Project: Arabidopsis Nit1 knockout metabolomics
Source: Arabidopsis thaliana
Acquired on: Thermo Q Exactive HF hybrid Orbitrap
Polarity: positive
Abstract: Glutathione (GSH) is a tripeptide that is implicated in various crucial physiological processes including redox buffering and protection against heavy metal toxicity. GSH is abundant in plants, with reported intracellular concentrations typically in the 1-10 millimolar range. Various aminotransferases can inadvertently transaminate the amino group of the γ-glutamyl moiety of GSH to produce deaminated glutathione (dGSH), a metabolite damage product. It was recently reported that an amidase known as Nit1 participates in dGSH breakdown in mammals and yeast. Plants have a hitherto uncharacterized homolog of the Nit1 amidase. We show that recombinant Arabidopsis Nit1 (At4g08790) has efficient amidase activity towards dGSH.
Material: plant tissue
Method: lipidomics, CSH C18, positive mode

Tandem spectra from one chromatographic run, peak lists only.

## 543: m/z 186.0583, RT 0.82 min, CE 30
- 186.0583 100%
- 106.0653 6%
- 168.0477 2%
- 93.0574 1%

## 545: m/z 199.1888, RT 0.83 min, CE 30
- 199.1889 100%
- 84.9596 1%
- 74.0964 1%
- 100.0757 1%

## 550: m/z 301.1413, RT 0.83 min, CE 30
- 301.1433 100%
- 223.0762 2%
- 219.2459 1%
- 106.0650 1%
- 80.9479 1%
- 269.1264 1%
- 161.0963 1%
- 70.9739 1%
- 283.0706 1%
- 208.9198 1%

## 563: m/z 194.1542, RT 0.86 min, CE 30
- 194.1541 100%
- 135.0441 5%
- 104.0707 2%
- 98.0603 1%

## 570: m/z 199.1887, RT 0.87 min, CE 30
- 199.1889 100%
- 74.0965 2%
- 84.9599 1%
- 168.0686 1%
- 169.0753 1%

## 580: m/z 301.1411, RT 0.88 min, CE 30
- 301.1435 100%
- 173.1327 1%
- 219.2451 1%
- 153.0544 1%
- 106.0650 1%
- 125.0601 1%
- 219.2242 1%
- 231.0294 1%
- 283.1348 1%

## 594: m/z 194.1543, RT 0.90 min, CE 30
- 194.1541 100%
- 135.0442 5%
- 98.0601 2%
- 104.0707 1%

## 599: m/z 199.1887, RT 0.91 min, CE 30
- 199.1889 100%
- 74.0965 1%
- 84.9599 1%

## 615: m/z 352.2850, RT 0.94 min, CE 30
- 219.2368 100%
- 133.1051 58%
- 221.4595 56%
- 108.6172 53%
- 155.0831 49%
- 147.8015 48%

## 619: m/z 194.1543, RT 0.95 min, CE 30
- 194.1542 100%
- 135.0443 5%
- 104.0708 2%
- 98.0600 1%

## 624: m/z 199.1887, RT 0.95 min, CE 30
- 199.1889 100%
- 74.0964 2%

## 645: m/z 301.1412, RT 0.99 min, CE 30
- 301.1434 100%
- 219.2385 3%
- 219.2611 1%
- 96.9847 1%
- 181.9585 1%
- 228.9595 1%

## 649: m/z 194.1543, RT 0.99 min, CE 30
- 194.1541 100%
- 135.0441 4%
- 104.0707 1%
- 98.0600 1%

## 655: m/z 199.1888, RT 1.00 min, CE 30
- 199.1889 100%
- 74.0966 2%

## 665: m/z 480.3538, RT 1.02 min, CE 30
- 219.2447 100%
- 480.3566 76%
- 163.1334 56%
- 155.0702 51%
- 166.1511 46%

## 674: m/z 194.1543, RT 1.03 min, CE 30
- 194.1542 100%
- 135.0441 4%
- 98.0602 2%
- 104.0708 2%
- 129.0734 1%

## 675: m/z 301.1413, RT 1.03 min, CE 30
- 301.1433 100%
- 219.2383 2%
- 106.0651 1%
- 159.8918 1%
- 200.1583 1%
- 93.1281 1%

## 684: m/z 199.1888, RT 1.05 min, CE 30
- 199.1890 100%
- 74.0967 1%
- 84.9597 1%

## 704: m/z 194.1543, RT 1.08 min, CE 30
- 194.1542 100%
- 135.0441 4%
- 104.0705 1%
- 98.0599 1%

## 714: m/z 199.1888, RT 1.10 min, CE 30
- 199.1890 100%
- 74.0964 2%
- 100.0759 1%
- 84.9599 1%

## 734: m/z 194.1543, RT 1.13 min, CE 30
- 194.1542 100%
- 135.0442 5%
- 104.0709 2%
- 98.0602 1%

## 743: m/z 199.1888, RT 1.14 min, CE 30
- 199.1890 100%
- 74.0967 2%
- 100.0761 1%

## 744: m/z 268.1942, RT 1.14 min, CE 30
- 211.1233 100%
- 268.1932 91%
- 253.1701 16%
- 184.0957 5%
- 183.0920 4%

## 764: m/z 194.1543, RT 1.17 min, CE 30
- 194.1542 100%
- 135.0443 4%
- 104.0707 2%
- 98.0604 1%

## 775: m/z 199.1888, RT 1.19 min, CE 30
- 199.1890 100%
- 74.0967 2%
- 100.0756 1%

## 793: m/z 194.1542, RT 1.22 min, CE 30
- 194.1542 100%
- 135.0444 4%
- 98.0600 2%
- 104.0706 1%

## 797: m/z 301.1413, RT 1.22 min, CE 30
- 301.1416 100%
- 213.8953 3%

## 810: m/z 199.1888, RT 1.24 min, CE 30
- 199.1889 100%
- 74.0965 1%

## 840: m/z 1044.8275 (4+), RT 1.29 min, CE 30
- 866.3727 100%
- 120.0810 80%
- 70.0653 68%
- 86.0965 67%
- 923.5450 61%
- 211.1444 61%
- 183.1494 59%
- 1230.2097 54%
- 360.1230 50%
- 1384.7957 49%
- 72.0809 48%
- 923.8749 44%
- 1230.7058 39%
- 1385.2960 36%
- 1095.6190 34%
- 867.3760 34%
- 270.1814 32%
- 310.2127 32%
- 1229.7166 32%
- 367.2339 29%
- 169.0975 28%
- 923.2184 27%
- 1145.1571 26%
- 1384.3273 24%
- 1095.1274 23%
- 507.1919 23%
- 753.2850 22%
- 1021.5908 22%
- 342.1111 22%
- 480.3193 20%
- 544.3162 20%
- 280.1660 20%
- 1022.0798 19%
- 1096.1187 19%
- 924.2026 18%
- 1385.7858 18%

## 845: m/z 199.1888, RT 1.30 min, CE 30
- 199.1889 100%
- 74.0966 2%

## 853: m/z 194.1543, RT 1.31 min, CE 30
- 194.1541 100%
- 135.0443 5%
- 104.0703 1%
- 98.0600 1%

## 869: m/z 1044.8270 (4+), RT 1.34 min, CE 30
- 866.3725 100%
- 923.5434 70%
- 70.0653 68%
- 1230.2083 66%
- 120.0809 64%
- 1384.7971 62%
- 86.0965 57%
- 923.8747 57%
- 211.1443 53%
- 1385.2954 50%
- 1230.7070 47%
- 72.0810 46%
- 183.1495 45%
- 360.1222 43%
- 1229.7128 41%
- 1095.6228 40%
- 867.3742 39%
- 923.2170 35%
- 1145.1581 30%
- 1095.1207 30%
- 310.2134 29%
- 1384.2977 28%
- 367.2341 27%
- 1104.9696 26%
- 1144.6593 25%
- 1096.1212 25%
- 270.1815 24%
- 924.2040 23%
- 169.0974 23%
- 1022.0889 22%
- 342.1125 21%
- 507.1903 21%
- 1385.7964 20%
- 480.3187 20%
- 753.2885 20%
- 1201.6924 19%

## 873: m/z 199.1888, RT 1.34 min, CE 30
- 199.1890 100%
- 74.0966 1%

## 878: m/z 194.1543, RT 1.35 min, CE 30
- 194.1542 100%
- 135.0442 4%
- 98.0601 2%
- 104.0705 2%
- 129.0731 1%

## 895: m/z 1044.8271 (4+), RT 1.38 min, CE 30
- 866.3700 100%
- 120.0811 84%
- 1384.8119 80%
- 70.0653 77%
- 923.5483 70%
- 1230.2075 68%
- 86.0965 62%
- 211.1443 61%
- 1385.2999 61%
- 183.1496 60%
- 1230.7061 56%
- 1229.7134 51%
- 867.3765 50%
- 923.8771 50%
- 72.0811 47%
- 1095.6201 43%
- 923.2151 39%
- 360.1230 38%
- 1144.6541 38%
- 1095.1134 33%
- 367.2316 32%
- 1145.1333 31%
- 480.3172 29%
- 1384.2939 29%
- 1104.9701 28%
- 310.2120 28%
- 753.2806 28%
- 924.2051 28%
- 1104.6396 25%
- 185.0926 25%
- 270.1806 25%
- 1021.5803 23%
- 342.1113 23%
- 169.0974 22%
- 1096.1102 22%
- 1231.2009 21%

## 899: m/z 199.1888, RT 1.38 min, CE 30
- 199.1890 100%
- 74.0965 1%

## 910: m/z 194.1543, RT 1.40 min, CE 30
- 194.1541 100%
- 135.0443 5%
- 104.0705 1%
- 98.0601 1%
- 129.0727 1%

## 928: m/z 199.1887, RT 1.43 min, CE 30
- 199.1889 100%
- 74.0965 2%

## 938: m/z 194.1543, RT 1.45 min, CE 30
- 194.1542 100%
- 135.0442 5%
- 104.0706 2%
- 98.0600 1%

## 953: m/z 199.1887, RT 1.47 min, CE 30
- 199.1889 100%
- 74.0965 1%
- 115.0754 1%
